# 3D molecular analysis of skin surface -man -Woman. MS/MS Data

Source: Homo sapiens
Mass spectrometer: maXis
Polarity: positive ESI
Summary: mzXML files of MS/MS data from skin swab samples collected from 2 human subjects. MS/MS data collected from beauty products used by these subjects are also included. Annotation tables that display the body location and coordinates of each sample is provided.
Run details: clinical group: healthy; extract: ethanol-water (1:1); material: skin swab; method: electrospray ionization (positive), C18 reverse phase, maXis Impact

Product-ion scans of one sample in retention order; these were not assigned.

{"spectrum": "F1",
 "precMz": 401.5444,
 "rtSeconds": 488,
 "moz": [171.794, 186.839, 187.197, 188.204, 195.042, 255.838, 315.168, 344.409, 381.982, 399.452],
 "rel": [28, 34, 100, 25, 20, 18, 29, 36, 30, 45]}

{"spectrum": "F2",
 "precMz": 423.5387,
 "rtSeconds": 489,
 "moz": [169.087, 221.059, 234.183, 289.086, 308.802, 311.111, 339.136, 340.064, 400.097, 418.795],
 "rel": [77, 58, 72, 100, 63, 72, 60, 57, 66, 72]}

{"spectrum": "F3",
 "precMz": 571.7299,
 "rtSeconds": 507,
 "moz": [168.200, 193.190, 265.300, 366.093, 393.997, 419.475, 480.346, 526.523, 569.631, 571.727],
 "rel": [22, 24, 24, 21, 25, 21, 23, 21, 27, 100]}

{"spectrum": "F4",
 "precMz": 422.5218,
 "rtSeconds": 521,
 "moz": [252.298, 296.347, 296.857, 329.782, 341.037, 347.352, 355.087, 383.453, 405.421, 420.980],
 "rel": [84, 100, 68, 50, 66, 50, 44, 84, 52, 50]}

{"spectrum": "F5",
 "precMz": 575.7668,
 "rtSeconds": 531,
 "moz": [117.154, 187.195, 187.231, 227.074, 245.272, 246.274, 459.512, 557.754, 573.654, 573.720],
 "rel": [62, 86, 58, 43, 100, 48, 47, 55, 46, 85]}

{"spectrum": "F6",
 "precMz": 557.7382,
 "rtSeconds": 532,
 "moz": [195.217, 242.141, 271.124, 305.332, 490.568, 504.901, 531.893, 555.185, 555.647, 557.743],
 "rel": [3, 3, 3, 3, 3, 4, 4, 4, 3, 100]}

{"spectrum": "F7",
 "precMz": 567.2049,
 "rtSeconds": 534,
 "moz": [151.194, 157.904, 159.051, 207.249, 248.036, 303.342, 363.128, 364.119, 431.152, 480.171],
 "rel": [17, 22, 16, 17, 17, 20, 50, 17, 100, 16]}

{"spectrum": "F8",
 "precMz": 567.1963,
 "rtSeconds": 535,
 "moz": [159.051, 159.207, 227.073, 363.124, 364.123, 431.147, 431.198, 432.165, 542.967, 565.694],
 "rel": [79, 45, 80, 100, 44, 43, 40, 35, 56, 41]}

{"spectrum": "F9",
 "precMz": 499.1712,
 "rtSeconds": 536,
 "moz": [159.020, 184.951, 227.029, 229.033, 276.325, 295.043, 320.972, 372.237, 465.497, 497.445],
 "rel": [21, 18, 100, 30, 21, 19, 21, 20, 25, 19]}

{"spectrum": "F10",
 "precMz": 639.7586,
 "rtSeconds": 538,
 "moz": [130.036, 157.038, 171.153, 271.077, 329.994, 363.071, 458.977, 512.106, 569.513, 637.670],
 "rel": [55, 55, 61, 54, 65, 59, 69, 55, 79, 100]}

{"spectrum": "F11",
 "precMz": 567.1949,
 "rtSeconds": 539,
 "moz": [159.047, 227.073, 228.079, 295.101, 363.126, 431.150, 431.192, 432.149, 505.541, 551.791],
 "rel": [24, 100, 21, 33, 54, 29, 17, 17, 24, 17]}

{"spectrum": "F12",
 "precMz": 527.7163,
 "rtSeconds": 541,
 "moz": [227.060, 265.118, 325.051, 368.996, 386.674, 450.884, 484.240, 500.210, 525.535, 525.726],
 "rel": [25, 23, 23, 25, 28, 21, 24, 24, 100, 33]}

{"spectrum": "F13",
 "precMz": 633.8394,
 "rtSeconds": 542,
 "moz": [187.183, 188.193, 227.055, 239.297, 363.090, 431.121, 499.141, 569.511, 631.372, 631.673],
 "rel": [100, 24, 59, 25, 45, 92, 51, 25, 25, 36]}

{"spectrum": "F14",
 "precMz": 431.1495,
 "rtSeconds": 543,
 "moz": [153.864, 159.036, 189.153, 217.025, 227.057, 229.068, 295.078, 363.096, 364.110, 429.519],
 "rel": [15, 22, 15, 15, 100, 18, 47, 70, 21, 28]}

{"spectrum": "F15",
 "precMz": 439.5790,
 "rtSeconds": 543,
 "moz": [108.021, 227.060, 229.176, 247.097, 249.144, 260.032, 420.109, 428.653, 437.375, 437.438],
 "rel": [30, 45, 41, 35, 25, 25, 45, 30, 25, 100]}

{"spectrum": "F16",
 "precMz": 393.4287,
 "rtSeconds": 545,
 "moz": [121.032, 135.049, 149.072, 159.024, 219.925, 284.272, 321.312, 331.375, 354.239, 391.286],
 "rel": [83, 67, 85, 100, 95, 78, 80, 69, 89, 82]}

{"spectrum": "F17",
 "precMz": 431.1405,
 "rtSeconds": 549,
 "moz": [130.146, 141.095, 159.052, 184.985, 227.073, 228.075, 295.101, 363.120, 368.060, 428.458],
 "rel": [12, 12, 15, 9, 100, 10, 24, 54, 13, 14]}

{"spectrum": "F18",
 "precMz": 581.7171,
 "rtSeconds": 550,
 "moz": [135.075, 227.074, 269.246, 447.135, 448.145, 546.662, 548.155, 558.332, 579.504, 579.665],
 "rel": [45, 100, 53, 47, 67, 46, 40, 43, 69, 42]}

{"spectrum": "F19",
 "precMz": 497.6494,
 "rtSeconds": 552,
 "moz": [159.052, 227.075, 295.100, 309.341, 363.128, 431.137, 433.093, 459.192, 463.527, 495.561],
 "rel": [8, 100, 12, 7, 15, 13, 9, 8, 8, 8]}

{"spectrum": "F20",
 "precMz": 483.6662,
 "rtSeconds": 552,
 "moz": [173.175, 276.135, 351.306, 363.140, 403.328, 435.091, 441.536, 479.971, 481.525, 483.665],
 "rel": [13, 11, 13, 16, 16, 13, 23, 11, 47, 100]}

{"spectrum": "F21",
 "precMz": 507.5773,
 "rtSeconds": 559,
 "moz": [227.081, 266.104, 388.031, 435.457, 437.473, 438.478, 443.132, 461.862, 505.386, 505.554],
 "rel": [49, 48, 49, 47, 100, 49, 51, 46, 51, 46]}

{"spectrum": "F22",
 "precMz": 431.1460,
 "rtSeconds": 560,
 "moz": [159.018, 227.029, 260.851, 267.098, 275.750, 295.036, 297.038, 363.048, 429.396, 429.470],
 "rel": [28, 100, 12, 10, 11, 30, 10, 45, 21, 17]}

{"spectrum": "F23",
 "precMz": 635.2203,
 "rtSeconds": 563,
 "moz": [184.962, 227.030, 295.038, 363.049, 363.092, 431.063, 433.016, 578.911, 633.631, 633.680],
 "rel": [36, 100, 52, 86, 29, 62, 26, 29, 38, 47]}

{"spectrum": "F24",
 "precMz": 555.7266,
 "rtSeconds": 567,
 "moz": [143.014, 161.104, 201.064, 227.072, 271.139, 546.609, 552.645, 553.543, 553.686, 555.724],
 "rel": [32, 15, 15, 24, 23, 17, 13, 14, 14, 100]}

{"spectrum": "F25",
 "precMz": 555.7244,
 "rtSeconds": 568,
 "moz": [142.819, 142.985, 218.999, 283.051, 310.105, 337.038, 409.437, 451.533, 467.320, 512.484],
 "rel": [58, 71, 56, 52, 70, 53, 53, 62, 51, 100]}

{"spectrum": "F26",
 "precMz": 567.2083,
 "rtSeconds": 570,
 "moz": [159.017, 227.029, 235.814, 295.040, 297.007, 315.123, 363.052, 364.050, 431.058, 530.017],
 "rel": [38, 100, 20, 32, 23, 19, 99, 21, 30, 21]}

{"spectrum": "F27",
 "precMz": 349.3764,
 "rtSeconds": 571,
 "moz": [88.090, 146.833, 237.935, 266.198, 282.140, 303.998, 318.339, 346.699, 347.351, 349.372],
 "rel": [9, 8, 8, 12, 9, 9, 12, 13, 9, 100]}

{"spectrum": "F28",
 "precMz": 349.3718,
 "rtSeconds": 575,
 "moz": [157.021, 187.065, 189.115, 214.138, 218.276, 262.010, 282.274, 315.718, 347.293, 347.426],
 "rel": [52, 61, 48, 63, 45, 77, 72, 100, 61, 47]}

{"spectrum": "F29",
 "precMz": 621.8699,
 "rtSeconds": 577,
 "moz": [89.017, 117.156, 227.072, 320.206, 331.370, 389.412, 618.720, 619.270, 619.785, 621.863],
 "rel": [38, 100, 49, 36, 36, 33, 34, 35, 39, 47]}

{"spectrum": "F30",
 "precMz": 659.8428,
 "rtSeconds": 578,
 "moz": [185.234, 254.043, 288.231, 379.112, 406.127, 407.022, 633.887, 657.728, 657.840, 659.838],
 "rel": [18, 22, 17, 19, 19, 24, 22, 32, 18, 100]}

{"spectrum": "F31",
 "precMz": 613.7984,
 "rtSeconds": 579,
 "moz": [135.078, 257.056, 268.913, 271.120, 355.324, 358.256, 475.201, 590.726, 611.798, 613.803],
 "rel": [14, 14, 15, 22, 15, 14, 36, 17, 26, 100]}

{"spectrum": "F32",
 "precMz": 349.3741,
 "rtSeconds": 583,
 "moz": [80.017, 81.103, 130.036, 153.841, 212.081, 219.020, 253.134, 347.209],
 "rel": [100, 40, 41, 63, 67, 44, 42, 42]}

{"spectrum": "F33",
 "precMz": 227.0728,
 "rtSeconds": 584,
 "moz": [91.007, 144.006, 152.159, 159.020, 161.072, 177.046, 196.173, 196.195, 198.176, 200.210],
 "rel": [19, 19, 19, 100, 21, 22, 20, 17, 21, 17]}

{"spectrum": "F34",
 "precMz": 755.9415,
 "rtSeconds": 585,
 "moz": [92.955, 135.046, 227.032, 363.055, 379.022, 451.535, 626.723, 740.700, 744.322, 749.173],
 "rel": [74, 100, 64, 83, 63, 66, 66, 72, 75, 76]}

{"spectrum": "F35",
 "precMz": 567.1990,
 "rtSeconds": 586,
 "moz": [209.188, 227.073, 228.077, 281.138, 363.122, 364.168, 431.148, 431.214, 492.381, 565.631],
 "rel": [19, 100, 17, 22, 100, 16, 44, 18, 23, 35]}

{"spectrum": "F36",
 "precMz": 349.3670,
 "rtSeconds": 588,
 "moz": [121.033, 141.164, 148.083, 217.903, 308.377, 324.728, 346.353, 347.191, 347.262, 347.294],
 "rel": [55, 60, 55, 51, 39, 55, 36, 60, 100, 71]}

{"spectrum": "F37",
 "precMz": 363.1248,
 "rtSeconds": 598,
 "moz": [91.028, 102.107, 130.062, 159.051, 224.224, 227.076, 227.107, 288.288, 295.103, 361.344],
 "rel": [13, 12, 10, 59, 13, 100, 10, 15, 10, 33]}

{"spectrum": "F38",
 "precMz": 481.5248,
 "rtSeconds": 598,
 "moz": [275.315, 364.085, 414.435, 425.435, 450.981, 479.526, 481.527],
 "rel": [9, 15, 7, 16, 24, 17, 100]}

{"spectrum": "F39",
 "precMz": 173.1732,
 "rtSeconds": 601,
 "moz": [81.370, 105.997, 120.297, 173.170],
 "rel": [43, 44, 28, 100]}

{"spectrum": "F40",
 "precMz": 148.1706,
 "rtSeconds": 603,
 "moz": [98.006, 99.018, 106.014, 124.035, 130.016, 131.128, 132.145, 134.028, 148.170],
 "rel": [35, 30, 100, 53, 46, 28, 40, 79, 53]}

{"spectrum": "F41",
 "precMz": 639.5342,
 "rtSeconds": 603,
 "moz": [227.078, 243.058, 301.376, 535.935, 592.163, 622.955, 623.482, 626.363, 627.943, 637.729],
 "rel": [63, 58, 53, 55, 83, 88, 82, 58, 66, 100]}

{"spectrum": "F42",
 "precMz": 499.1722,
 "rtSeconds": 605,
 "moz": [159.048, 227.075, 228.078, 295.108, 352.295, 359.946, 363.125, 364.130, 419.475, 497.593],
 "rel": [10, 100, 11, 11, 11, 10, 23, 10, 10, 11]}

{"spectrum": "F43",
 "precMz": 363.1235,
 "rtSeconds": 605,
 "moz": [129.058, 147.903, 159.049, 159.071, 163.105, 227.074, 229.944, 253.010, 305.331, 361.344],
 "rel": [7, 9, 22, 10, 8, 100, 9, 16, 8, 8]}

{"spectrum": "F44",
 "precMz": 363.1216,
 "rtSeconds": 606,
 "moz": [98.004, 154.890, 159.051, 170.099, 227.075, 228.073, 336.002, 361.302, 361.355],
 "rel": [11, 26, 49, 2, 100, 37, 2, 23, 12]}

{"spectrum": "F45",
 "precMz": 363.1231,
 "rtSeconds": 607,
 "moz": [91.026, 95.052, 159.050, 159.928, 227.075, 228.085, 250.222, 317.345, 361.284, 361.361],
 "rel": [22, 7, 100, 7, 48, 23, 23, 15, 29, 31]}
